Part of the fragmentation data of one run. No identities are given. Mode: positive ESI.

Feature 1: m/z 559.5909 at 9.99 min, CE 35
75.952 <1%>, 89.059 <1%>, 96.041 <1%>, 133.085 <1%>, 223.261 <1%>, 310.302 <1%>, 316.008 <1%>, 322.313 <1%>, 327.047 <1%>, 378.816 <1%>, 390.939 <1%>, 403.284 <1%>, 427.823 <1%>, 559.591 <100%>

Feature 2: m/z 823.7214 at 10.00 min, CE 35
98.105 <24%>, 142.894 <32%>, 163.013 <30%>, 172.076 <36%>, 196.166 <39%>, 277.291 <40%>, 279.293 <34%>, 292.299 <87%>, 395.342 <59%>, 407.764 <42%>, 457.044 <40%>, 486.171 <38%>, 760.752 <100%>, 777.667 <92%>

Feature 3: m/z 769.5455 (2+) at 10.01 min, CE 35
133.085 <50%>, 173.462 <100%>, 177.111 <24%>, 199.125 <10%>, 221.138 <12%>, 341.341 <13%>, 353.186 <8%>, 353.215 <8%>, 441.280 <9%>, 496.407 <14%>, 580.536 <18%>, 677.530 <34%>, 678.532 <13%>, 1005.622 <10%>

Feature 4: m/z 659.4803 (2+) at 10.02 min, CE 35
133.085 <68%>, 134.089 <14%>, 173.459 <100%>, 177.112 <49%>, 178.115 <14%>, 199.124 <14%>, 216.906 <13%>, 221.138 <34%>, 329.004 <12%>, 408.824 <13%>, 600.647 <12%>, 765.558 <12%>, 829.522 <15%>, 901.745 <14%>

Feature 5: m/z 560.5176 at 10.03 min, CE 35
449.401 <3%>, 560.518 <100%>

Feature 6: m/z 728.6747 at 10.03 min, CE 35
83.086 <5%>, 95.086 <7%>, 264.270 <10%>, 280.302 <5%>, 282.281 <17%>, 292.302 <20%>, 293.286 <6%>, 310.312 <37%>, 328.323 <9%>, 404.356 <6%>, 674.649 <11%>, 692.660 <25%>, 710.670 <100%>, 728.681 <26%>

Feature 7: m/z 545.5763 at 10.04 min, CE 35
91.055 <1%>, 128.854 <1%>, 177.090 <1%>, 219.101 <3%>, 234.093 <1%>, 272.973 <1%>, 275.164 <3%>, 277.202 <1%>, 293.175 <1%>, 432.234 <1%>, 438.351 <1%>, 545.577 <100%>

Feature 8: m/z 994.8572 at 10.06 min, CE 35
120.854 <53%>, 128.063 <57%>, 148.835 <60%>, 196.857 <75%>, 299.077 <100%>, 547.715 <88%>, 598.960 <80%>

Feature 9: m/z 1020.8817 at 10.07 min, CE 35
104.079 <50%>, 122.915 <65%>, 125.069 <72%>, 126.862 <55%>, 129.021 <71%>, 133.858 <71%>, 229.998 <79%>, 531.068 <76%>, 611.751 <82%>, 656.152 <100%>, 865.942 <90%>

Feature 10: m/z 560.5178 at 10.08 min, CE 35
449.401 <3%>, 560.518 <100%>

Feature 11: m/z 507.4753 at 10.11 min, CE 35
89.059 <2%>, 133.086 <1%>, 180.909 <1%>, 270.912 <1%>, 306.013 <1%>, 429.020 <1%>, 507.475 <100%>

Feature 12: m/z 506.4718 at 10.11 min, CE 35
73.028 <1%>, 87.044 <1%>, 89.059 <2%>, 133.085 <1%>, 177.112 <1%>, 506.471 <100%>

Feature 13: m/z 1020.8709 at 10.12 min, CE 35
106.123 <51%>, 142.044 <76%>, 151.823 <65%>, 164.853 <76%>, 378.974 <82%>, 532.786 <100%>, 769.626 <92%>, 842.283 <94%>, 877.981 <86%>

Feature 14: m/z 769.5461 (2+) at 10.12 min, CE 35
133.085 <100%>, 173.462 <98%>, 177.112 <44%>, 221.138 <21%>, 243.151 <15%>, 300.291 <10%>, 341.295 <10%>, 341.341 <20%>, 385.367 <15%>, 677.532 <28%>, 769.541 <20%>, 1092.674 <10%>, 1257.910 <12%>, 1301.928 <12%>

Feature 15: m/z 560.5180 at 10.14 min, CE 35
89.060 <1%>, 103.905 <1%>, 166.796 <1%>, 184.884 <1%>, 198.188 <1%>, 227.065 <1%>, 300.049 <1%>, 339.231 <1%>, 358.049 <1%>, 363.136 <1%>, 449.402 <3%>, 542.438 <2%>, 560.518 <100%>

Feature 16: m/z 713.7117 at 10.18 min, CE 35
81.070 <4%>, 83.086 <4%>, 95.086 <4%>, 97.101 <3%>, 264.270 <25%>, 265.255 <5%>, 282.281 <25%>, 300.291 <24%>, 318.302 <13%>, 345.246 <3%>, 368.392 <9%>, 632.638 <15%>, 650.649 <100%>, 668.660 <99%>

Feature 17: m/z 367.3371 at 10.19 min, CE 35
77.992 <65%>, 80.950 <67%>, 140.003 <63%>, 277.233 <72%>, 311.126 <100%>, 322.782 <68%>, 360.835 <100%>, 367.336 <73%>

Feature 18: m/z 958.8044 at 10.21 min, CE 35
151.018 <41%>, 195.195 <44%>, 335.331 <49%>, 363.359 <56%>, 479.124 <60%>, 631.492 <76%>, 958.814 <100%>

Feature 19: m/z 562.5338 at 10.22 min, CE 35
89.059 <1%>, 562.534 <100%>

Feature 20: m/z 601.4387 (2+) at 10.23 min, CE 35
117.090 <13%>, 133.086 <89%>, 173.457 <100%>, 173.467 <37%>, 177.112 <40%>, 178.115 <9%>, 195.123 <10%>, 221.138 <18%>, 281.236 <11%>, 321.763 <9%>, 417.258 <11%>, 649.031 <10%>, 696.435 <10%>, 787.598 <14%>

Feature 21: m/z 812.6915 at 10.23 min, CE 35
93.070 <56%>, 95.085 <48%>, 119.878 <47%>, 123.116 <56%>, 178.792 <56%>, 227.127 <68%>, 232.061 <62%>, 261.714 <61%>, 390.118 <58%>, 418.083 <62%>, 511.397 <100%>, 532.406 <91%>, 607.564 <73%>

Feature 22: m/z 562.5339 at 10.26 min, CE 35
73.087 <29%>, 79.064 <34%>, 89.059 <100%>, 133.085 <59%>, 167.055 <55%>, 177.112 <33%>, 182.042 <28%>, 223.063 <83%>, 249.881 <35%>, 359.028 <67%>, 415.026 <31%>, 429.088 <37%>, 484.083 <32%>

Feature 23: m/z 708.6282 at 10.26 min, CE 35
89.060 <3%>, 133.087 <5%>, 227.202 <7%>, 251.048 <3%>, 327.080 <22%>, 369.354 <7%>, 383.144 <40%>, 383.334 <13%>, 439.206 <53%>, 495.226 <3%>, 495.269 <100%>, 551.332 <44%>, 607.395 <62%>, 663.458 <88%>

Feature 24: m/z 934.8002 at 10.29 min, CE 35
114.061 <36%>, 124.013 <40%>, 165.090 <100%>, 197.960 <56%>, 213.889 <54%>, 223.876 <49%>, 404.274 <52%>, 532.454 <63%>, 634.440 <59%>, 885.260 <62%>

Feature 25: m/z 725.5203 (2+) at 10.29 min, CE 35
133.086 <90%>, 134.089 <12%>, 173.455 <58%>, 173.465 <100%>, 177.112 <41%>, 221.138 <23%>, 267.059 <12%>, 272.410 <10%>, 287.424 <11%>, 548.342 <11%>, 690.674 <18%>, 708.627 <14%>, 708.692 <21%>, 727.026 <14%>

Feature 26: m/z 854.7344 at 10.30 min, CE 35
98.025 <37%>, 161.796 <60%>, 195.861 <67%>, 203.081 <70%>, 378.439 <82%>, 412.050 <85%>, 634.113 <84%>, 758.685 <100%>, 818.706 <100%>

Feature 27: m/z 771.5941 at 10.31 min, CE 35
89.059 <4%>, 145.019 <2%>, 261.237 <3%>, 269.265 <3%>, 320.803 <3%>, 387.926 <3%>, 429.318 <4%>, 435.771 <3%>, 469.313 <38%>, 508.257 <3%>, 509.773 <2%>, 679.547 <100%>, 771.595 <31%>

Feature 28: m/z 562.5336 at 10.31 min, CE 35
173.457 <1%>, 562.533 <100%>

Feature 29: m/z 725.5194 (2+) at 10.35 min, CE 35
133.085 <90%>, 173.458 <100%>, 177.112 <32%>, 365.524 <18%>, 411.773 <16%>, 430.799 <17%>, 511.183 <18%>, 523.656 <18%>, 718.888 <17%>, 727.023 <24%>, 833.000 <18%>, 1101.685 <20%>, 1214.885 <20%>, 1414.100 <21%>

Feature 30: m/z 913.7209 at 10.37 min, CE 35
161.132 <3%>, 225.190 <3%>, 255.833 <3%>, 302.820 <3%>, 362.722 <3%>, 467.349 <58%>, 469.364 <6%>, 485.357 <7%>, 527.055 <3%>, 614.483 <4%>, 615.496 <3%>, 616.502 <4%>, 647.252 <3%>, 913.725 <100%>

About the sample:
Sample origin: Homo sapiens
Mass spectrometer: Obitrap ID-X Tribrid
Study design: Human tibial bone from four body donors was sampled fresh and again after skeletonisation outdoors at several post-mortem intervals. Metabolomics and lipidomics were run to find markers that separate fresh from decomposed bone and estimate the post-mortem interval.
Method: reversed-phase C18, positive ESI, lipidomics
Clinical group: deceased body donor
Material: tibial bone
Decomposition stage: Skeletonised
Time: 219 days post-mortem
Project: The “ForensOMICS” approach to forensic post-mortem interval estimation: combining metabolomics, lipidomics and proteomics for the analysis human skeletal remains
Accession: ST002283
